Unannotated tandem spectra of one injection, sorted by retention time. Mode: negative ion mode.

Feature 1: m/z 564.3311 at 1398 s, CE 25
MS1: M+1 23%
mass/charge	height [%]
169.4131	72
177.5755	62
301.2010	71
301.2332	100
322.7189	60

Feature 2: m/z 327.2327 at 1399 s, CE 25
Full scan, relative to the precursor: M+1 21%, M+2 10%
mass/charge	height [%]
98.1344	25
103.1024	22
148.8647	24
238.9294	25
283.2418	37
327.2284	100

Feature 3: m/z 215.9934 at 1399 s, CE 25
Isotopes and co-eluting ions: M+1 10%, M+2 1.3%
mass/charge	height [%]
144.0080	2
215.9929	100

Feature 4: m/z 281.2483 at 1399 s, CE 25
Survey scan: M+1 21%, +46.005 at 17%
mass/charge	height [%]
250.2556	4
281.2480	100

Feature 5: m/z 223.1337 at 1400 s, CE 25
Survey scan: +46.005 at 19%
mass/charge	height [%]
162.8929	19
179.1072	33
181.1231	27
190.8886	24
223.1331	100

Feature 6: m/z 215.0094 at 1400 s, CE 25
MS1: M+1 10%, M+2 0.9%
mass/charge	height [%]
214.9603	1
214.9701	1
215.0092	100
215.0479	1
215.0584	1
215.1275	1

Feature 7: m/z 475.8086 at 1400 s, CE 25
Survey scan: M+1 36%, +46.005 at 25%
mass/charge	height [%]
76.0600	60
93.6013	64
93.8473	59
145.3153	56
401.8100	100
429.3654	62

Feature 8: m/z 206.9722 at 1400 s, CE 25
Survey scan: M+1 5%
mass/charge	height [%]
118.9919	14
121.0290	4
135.0808	3
161.0442	3
162.9821	100
163.1122	3
174.9204	2
186.0010	2
206.9724	47

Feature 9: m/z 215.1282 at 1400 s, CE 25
mass/charge	height [%]
214.9605	1
214.9701	1
215.0092	100
215.0479	1
215.0586	1
215.1273	1

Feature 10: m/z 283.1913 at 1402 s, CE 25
mass/charge	height [%]
76.8859	11
265.1823	16
283.1935	100

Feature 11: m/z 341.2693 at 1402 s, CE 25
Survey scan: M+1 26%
mass/charge	height [%]
75.0074	100
283.2675	41
297.2422	53
301.2265	34
341.2685	29

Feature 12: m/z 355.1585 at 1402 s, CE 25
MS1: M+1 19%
mass/charge	height [%]
110.9405	18
116.9274	22
164.9762	13
301.2283	40
355.1587	100

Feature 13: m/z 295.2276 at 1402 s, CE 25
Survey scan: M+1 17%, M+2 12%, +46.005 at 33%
mass/charge	height [%]
115.9198	12
158.9767	27
164.9264	14
227.0570	12
227.0799	17
238.7366	8
295.2277	100

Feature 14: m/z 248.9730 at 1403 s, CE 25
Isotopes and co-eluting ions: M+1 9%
mass/charge	height [%]
112.9847	3
154.9726	1
248.9730	100

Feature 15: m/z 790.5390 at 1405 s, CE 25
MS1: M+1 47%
mass/charge	height [%]
77.8709	73
101.9424	69
110.9333	73
199.1550	66
230.7934	65
301.2241	75
327.2317	100
368.7755	85
734.5632	80
790.5332	87

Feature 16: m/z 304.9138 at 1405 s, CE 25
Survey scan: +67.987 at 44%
mass/charge	height [%]
110.9340	4
119.9354	3
146.9604	18
174.9554	100

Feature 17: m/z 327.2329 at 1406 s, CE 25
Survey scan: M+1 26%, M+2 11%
mass/charge	height [%]
87.8705	81
130.1703	86
139.0638	88
168.0535	100

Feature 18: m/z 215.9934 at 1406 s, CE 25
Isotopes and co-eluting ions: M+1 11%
mass/charge	height [%]
144.0085	1
215.9932	100

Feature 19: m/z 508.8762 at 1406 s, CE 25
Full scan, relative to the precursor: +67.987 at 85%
mass/charge	height [%]
174.9556	34
228.1584	19
246.2262	8
301.2167	14
304.9134	100
306.9577	9

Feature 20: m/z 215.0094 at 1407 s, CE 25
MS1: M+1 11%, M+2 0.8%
mass/charge	height [%]
214.9597	1
215.0092	100
215.0480	1
215.0572	1
215.1268	1

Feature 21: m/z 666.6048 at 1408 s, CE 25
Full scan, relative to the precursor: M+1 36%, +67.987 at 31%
mass/charge	height [%]
252.3170	37
301.1942	48
301.2323	100
550.5165	34
579.5994	32

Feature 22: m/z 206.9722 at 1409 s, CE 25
mass/charge	height [%]
118.9922	14
121.0285	2
162.8931	2
162.9820	100
163.0749	2
163.1121	2
206.9724	46

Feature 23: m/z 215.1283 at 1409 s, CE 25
mass/charge	height [%]
214.9598	1
215.0092	100
215.0480	1
215.0573	1
215.1275	1

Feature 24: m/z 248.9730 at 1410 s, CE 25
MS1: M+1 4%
mass/charge	height [%]
112.9845	3
154.9727	1
248.9729	100

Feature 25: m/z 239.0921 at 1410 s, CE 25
mass/charge	height [%]
102.9558	39
141.0565	33
179.9450	32
197.0655	37
239.0929	100

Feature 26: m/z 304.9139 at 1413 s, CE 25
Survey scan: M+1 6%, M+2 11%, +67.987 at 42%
mass/charge	height [%]
79.9369	2
146.9604	15
174.9553	100
230.7566	4

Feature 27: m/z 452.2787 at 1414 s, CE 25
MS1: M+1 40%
mass/charge	height [%]
86.9607	13
93.9105	14
95.9578	12
222.2294	12
229.8174	13
238.7929	17
254.2375	16
255.2318	100
301.2237	19
318.6884	15
368.7758	15
432.8346	15
452.2781	63

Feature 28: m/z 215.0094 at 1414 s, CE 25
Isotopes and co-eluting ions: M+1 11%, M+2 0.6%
mass/charge	height [%]
214.9602	1
215.0093	100
215.0478	1
215.0583	1
215.1273	1

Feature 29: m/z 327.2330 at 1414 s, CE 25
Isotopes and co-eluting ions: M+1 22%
mass/charge	height [%]
113.9654	42
131.1191	40
144.8954	53
174.9555	42
197.2265	37
216.0540	41
283.2424	100
301.2220	48

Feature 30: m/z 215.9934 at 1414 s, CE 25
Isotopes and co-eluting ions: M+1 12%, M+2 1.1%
mass/charge	height [%]
144.0081	2
157.8618	1
215.9930	100

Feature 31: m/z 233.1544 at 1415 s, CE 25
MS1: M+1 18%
mass/charge	height [%]
75.0540	2
97.0647	4
116.9198	3
122.1339	2
144.9517	2
159.0653	10
164.9260	5
187.9375	3
188.9415	7
233.1542	100

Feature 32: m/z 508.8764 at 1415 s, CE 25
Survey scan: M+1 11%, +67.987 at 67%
mass/charge	height [%]
110.9421	10
174.9556	37
186.1458	8
304.9144	100

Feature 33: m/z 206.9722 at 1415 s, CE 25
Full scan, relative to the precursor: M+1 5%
mass/charge	height [%]
93.0329	2
103.9215	2
118.9920	15
121.0288	3
150.0853	2
162.9821	100
163.0391	3
163.0760	3
163.1109	4
206.9723	48

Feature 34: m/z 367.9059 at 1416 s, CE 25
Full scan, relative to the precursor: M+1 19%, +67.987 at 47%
mass/charge	height [%]
86.1209	31
89.0346	27
187.9417	84
227.0182	27
231.9321	80
301.2229	100
331.9983	28

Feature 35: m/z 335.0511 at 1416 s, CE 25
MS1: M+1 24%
mass/charge	height [%]
77.0758	21
110.9418	25
218.2683	24
265.0483	80
335.0530	100

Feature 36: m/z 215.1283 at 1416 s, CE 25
mass/charge	height [%]
214.9605	1
214.9702	1
215.0092	100
215.0585	1
215.1275	1

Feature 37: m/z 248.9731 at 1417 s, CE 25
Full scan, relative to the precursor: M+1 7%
mass/charge	height [%]
112.9846	3
154.9730	1
248.9729	100

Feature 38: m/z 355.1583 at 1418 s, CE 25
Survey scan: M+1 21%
mass/charge	height [%]
99.9249	13
116.9276	16
257.1026	13
301.2322	17
355.1563	100

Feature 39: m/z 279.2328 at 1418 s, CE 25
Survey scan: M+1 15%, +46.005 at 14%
mass/charge	height [%]
201.1911	3
279.2327	100

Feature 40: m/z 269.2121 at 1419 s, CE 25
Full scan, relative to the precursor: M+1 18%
mass/charge	height [%]
225.2219	4
269.2117	100

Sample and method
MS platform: Thermo Q Exactive Plus Orbitrap
Run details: method: negative mode, reversed phase C18; run type: pooled QC; chromatography: Reversed phase; ACQUITY UPLC CSH C18 (100 x 2.1mm,1.7um); material: Liver
Dataset: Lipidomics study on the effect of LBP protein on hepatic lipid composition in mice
